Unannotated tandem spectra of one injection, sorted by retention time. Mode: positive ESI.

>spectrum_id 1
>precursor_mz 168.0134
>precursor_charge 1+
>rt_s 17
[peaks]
144.998,100%
130.982,71%
84.960,18%
116.967,17%
126.956,5%
126.972,4%
102.971,4%
//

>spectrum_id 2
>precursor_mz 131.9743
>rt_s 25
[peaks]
86.097,100%
122.020,63%
90.904,47%
99.004,36%
97.008,8%
108.914,7%
//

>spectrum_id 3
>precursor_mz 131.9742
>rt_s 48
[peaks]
122.020,100%
86.097,83%
99.004,53%
90.904,42%
97.008,14%
78.998,6%
108.914,5%
104.009,5%
69.071,4%
//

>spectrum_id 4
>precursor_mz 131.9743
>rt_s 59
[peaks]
122.020,100%
86.097,70%
99.004,55%
90.904,40%
97.008,13%
80.993,5%
104.009,5%
108.914,4%
69.071,4%
78.998,4%
//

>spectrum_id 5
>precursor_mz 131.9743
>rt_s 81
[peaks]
122.020,100%
86.097,63%
99.004,54%
90.904,38%
97.008,13%
108.914,6%
78.998,5%
//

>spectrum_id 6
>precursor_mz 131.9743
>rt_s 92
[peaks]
122.020,100%
86.097,60%
99.004,54%
90.904,37%
97.008,11%
108.914,5%
78.998,5%
104.009,5%
80.993,4%
//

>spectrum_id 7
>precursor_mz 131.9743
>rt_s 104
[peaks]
122.020,100%
86.097,60%
99.004,50%
90.904,39%
97.008,14%
108.914,6%
80.994,5%
//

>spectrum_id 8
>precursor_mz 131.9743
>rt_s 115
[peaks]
122.020,100%
86.097,63%
99.004,54%
90.904,34%
97.008,12%
108.914,5%
//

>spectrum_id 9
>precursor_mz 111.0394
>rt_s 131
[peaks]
88.005,100%
97.010,62%
56.966,6%
78.999,4%
//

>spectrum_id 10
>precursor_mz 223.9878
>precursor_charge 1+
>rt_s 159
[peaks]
125.016,100%
207.057,73%
200.973,61%
155.975,51%
179.062,38%
177.957,38%
132.959,17%
137.964,15%
102.949,14%
156.983,13%
178.991,12%
114.948,11%
163.031,10%
96.938,8%
182.962,8%
153.959,8%
159.946,8%
67.055,8%
174.993,8%
189.047,6%
151.031,6%
113.964,5%
141.959,5%
206.073,5%
154.078,5%
141.010,5%
165.011,4%
//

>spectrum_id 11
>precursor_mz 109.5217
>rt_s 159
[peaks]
87.005,100%
98.014,14%
96.010,13%
77.999,12%
74.998,7%
86.007,5%
//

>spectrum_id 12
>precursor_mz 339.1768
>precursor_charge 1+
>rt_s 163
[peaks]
339.178,100%
69.071,9%
57.071,9%
67.055,8%
238.296,7%
55.055,7%
109.102,6%
55.905,5%
110.878,5%
//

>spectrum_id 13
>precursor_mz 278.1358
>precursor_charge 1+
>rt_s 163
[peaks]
200.082,100%
115.965,40%
173.071,31%
132.045,24%
236.945,15%
172.225,13%
267.083,13%
266.112,13%
91.055,12%
//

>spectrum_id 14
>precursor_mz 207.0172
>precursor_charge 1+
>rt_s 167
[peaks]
115.964,100%
125.016,30%
133.975,25%
116.972,22%
156.991,19%
184.002,15%
165.991,13%
179.063,9%
207.017,9%
67.055,9%
155.975,7%
138.995,6%
165.114,6%
68.943,6%
95.086,5%
81.071,5%
139.988,5%
153.959,4%
//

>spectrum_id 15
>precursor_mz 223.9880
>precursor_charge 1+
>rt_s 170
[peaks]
200.973,100%
125.016,95%
155.975,84%
207.057,68%
177.957,52%
179.062,40%
102.949,23%
132.959,23%
137.964,23%
114.949,21%
178.991,20%
156.983,18%
182.962,15%
96.938,11%
153.959,11%
174.993,9%
159.946,8%
67.055,8%
163.031,8%
84.938,8%
223.988,6%
189.046,6%
125.964,6%
113.964,6%
154.078,5%
165.010,5%
151.031,5%
153.070,4%
//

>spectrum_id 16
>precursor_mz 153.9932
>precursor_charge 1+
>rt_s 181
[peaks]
71.941,100%
112.967,81%
113.017,54%
90.001,45%
99.007,31%
101.011,30%
130.978,23%
153.993,19%
112.018,18%
119.957,16%
89.002,16%
98.008,14%
89.951,13%
113.035,9%
117.960,8%
137.968,6%
68.943,6%
120.966,5%
118.960,4%
122.022,4%
110.016,4%
//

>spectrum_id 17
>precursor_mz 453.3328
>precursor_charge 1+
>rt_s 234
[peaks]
187.037,100%
453.334,71%
//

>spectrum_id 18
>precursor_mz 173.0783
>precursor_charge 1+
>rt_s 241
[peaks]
173.081,100%
132.056,10%
86.097,8%
57.071,6%
149.941,6%
146.071,5%
105.045,5%
134.024,5%
54.951,4%
//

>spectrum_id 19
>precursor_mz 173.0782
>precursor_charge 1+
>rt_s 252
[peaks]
173.079,100%
132.056,10%
149.941,8%
90.904,6%
86.097,5%
146.072,4%
147.044,3%
86.031,3%
97.936,3%
91.030,3%
66.035,3%
//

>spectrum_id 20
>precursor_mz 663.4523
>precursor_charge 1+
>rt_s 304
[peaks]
327.078,100%
439.204,83%
383.141,70%
495.266,54%
551.329,52%
57.071,49%
607.393,43%
251.047,16%
663.453,13%
147.117,8%
91.055,6%
233.036,4%
//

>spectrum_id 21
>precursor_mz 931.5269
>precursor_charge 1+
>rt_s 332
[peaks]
286.990,100%
931.524,36%
124.938,7%
268.980,6%
485.204,5%
//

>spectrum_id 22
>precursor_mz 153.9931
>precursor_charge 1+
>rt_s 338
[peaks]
113.017,100%
90.001,90%
101.012,54%
89.003,41%
99.007,40%
112.018,40%
119.957,24%
71.941,21%
98.008,20%
117.960,17%
112.967,16%
137.968,12%
110.017,10%
142.973,7%
80.996,7%
135.970,7%
102.011,6%
92.006,6%
118.960,6%
122.022,6%
120.965,5%
130.978,5%
//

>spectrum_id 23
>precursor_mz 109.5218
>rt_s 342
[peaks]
87.005,100%
98.014,58%
74.998,13%
96.010,11%
71.941,11%
89.009,9%
77.999,9%
86.007,8%
65.993,6%
//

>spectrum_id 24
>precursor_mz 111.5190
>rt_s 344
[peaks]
88.005,100%
97.010,70%
89.002,51%
98.008,31%
79.000,5%
57.936,4%
//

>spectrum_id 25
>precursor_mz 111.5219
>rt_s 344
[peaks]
88.005,100%
89.002,63%
97.010,61%
98.008,39%
78.999,5%
//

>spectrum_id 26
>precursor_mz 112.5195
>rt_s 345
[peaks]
89.003,100%
98.008,59%
90.001,17%
99.006,9%
101.011,7%
79.997,5%
//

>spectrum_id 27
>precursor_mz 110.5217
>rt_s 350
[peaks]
88.005,100%
97.010,59%
87.005,32%
77.999,4%
78.999,4%
96.010,4%
//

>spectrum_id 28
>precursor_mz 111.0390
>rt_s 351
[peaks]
88.005,100%
97.010,59%
78.999,5%
//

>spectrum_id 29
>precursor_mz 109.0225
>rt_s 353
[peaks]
86.007,100%
98.014,83%
74.998,23%
109.023,14%
95.012,14%
67.055,13%
89.009,13%
77.002,13%
71.941,10%
84.003,10%
65.993,5%
81.071,4%
//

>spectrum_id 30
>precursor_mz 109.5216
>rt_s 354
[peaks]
87.005,100%
96.010,13%
77.999,13%
98.014,7%
//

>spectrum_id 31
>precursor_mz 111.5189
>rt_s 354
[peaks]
88.005,100%
97.010,56%
89.003,55%
98.008,31%
//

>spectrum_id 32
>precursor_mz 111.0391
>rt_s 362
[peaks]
88.005,100%
97.010,58%
87.005,10%
78.999,5%
56.966,5%
99.014,4%
//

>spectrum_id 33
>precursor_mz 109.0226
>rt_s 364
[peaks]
86.007,100%
95.012,13%
77.002,12%
98.014,7%
//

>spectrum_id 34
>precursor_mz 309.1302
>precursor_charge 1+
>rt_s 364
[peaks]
309.131,100%
59.931,13%
113.964,11%
257.876,11%
84.960,9%
285.871,9%
280.892,9%
141.959,7%
72.938,6%
159.970,5%
184.884,5%
182.986,4%
199.871,3%
219.897,3%
88.866,3%
203.010,3%
57.071,3%
164.044,2%
//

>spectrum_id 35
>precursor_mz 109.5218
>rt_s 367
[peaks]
87.005,100%
96.010,11%
77.999,11%
86.007,5%
//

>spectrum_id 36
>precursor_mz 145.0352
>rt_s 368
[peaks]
121.966,100%
62.930,35%
122.020,20%
103.956,13%
99.044,6%
//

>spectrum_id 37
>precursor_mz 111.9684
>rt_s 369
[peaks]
89.002,100%
98.008,60%
70.942,11%
88.005,10%
97.010,5%
79.997,5%
107.013,4%
//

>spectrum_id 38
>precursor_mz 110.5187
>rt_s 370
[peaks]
87.005,100%
88.005,13%
77.999,11%
96.010,11%
97.010,9%
72.938,5%
//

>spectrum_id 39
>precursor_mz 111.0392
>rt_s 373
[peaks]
88.005,100%
97.010,58%
87.005,16%
56.966,7%
106.015,5%
78.999,5%
60.045,4%
//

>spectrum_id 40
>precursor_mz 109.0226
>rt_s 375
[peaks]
86.007,100%
95.012,12%
77.002,12%
98.014,5%
74.998,5%
//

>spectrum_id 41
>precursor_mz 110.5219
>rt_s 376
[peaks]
87.005,100%
88.005,15%
77.999,12%
96.010,11%
97.010,7%
72.938,5%
//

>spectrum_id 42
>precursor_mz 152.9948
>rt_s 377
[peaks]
111.969,100%
70.942,82%
129.979,28%
88.953,18%
152.995,6%
83.050,4%
//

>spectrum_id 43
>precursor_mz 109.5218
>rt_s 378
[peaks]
87.005,100%
96.010,16%
77.999,10%
86.007,6%
//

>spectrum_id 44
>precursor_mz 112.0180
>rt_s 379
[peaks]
89.003,100%
98.008,66%
70.943,18%
88.005,5%
88.953,5%
//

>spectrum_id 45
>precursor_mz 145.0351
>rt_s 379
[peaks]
121.966,100%
62.930,34%
122.020,33%
103.956,12%
99.045,8%
//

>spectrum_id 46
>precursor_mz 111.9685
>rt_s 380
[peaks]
89.003,100%
98.008,56%
70.943,16%
88.005,6%
107.013,5%
88.953,4%
97.010,4%
79.997,4%
//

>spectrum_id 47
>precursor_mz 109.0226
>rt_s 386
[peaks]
86.007,100%
95.012,12%
77.002,10%
//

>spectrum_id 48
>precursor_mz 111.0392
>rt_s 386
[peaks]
88.005,100%
97.010,58%
87.005,16%
56.966,5%
78.999,5%
106.015,4%
//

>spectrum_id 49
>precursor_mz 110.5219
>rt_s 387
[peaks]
87.005,100%
88.005,17%
77.999,12%
96.010,11%
97.010,9%
72.938,5%
//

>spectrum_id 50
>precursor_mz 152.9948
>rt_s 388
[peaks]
111.969,100%
70.942,75%
129.979,26%
88.953,19%
//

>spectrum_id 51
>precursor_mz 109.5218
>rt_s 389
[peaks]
87.005,100%
96.010,13%
77.999,12%
86.007,6%
//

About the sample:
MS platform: Q Exactive Plus
Method: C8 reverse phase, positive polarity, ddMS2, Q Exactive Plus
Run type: blank
Study: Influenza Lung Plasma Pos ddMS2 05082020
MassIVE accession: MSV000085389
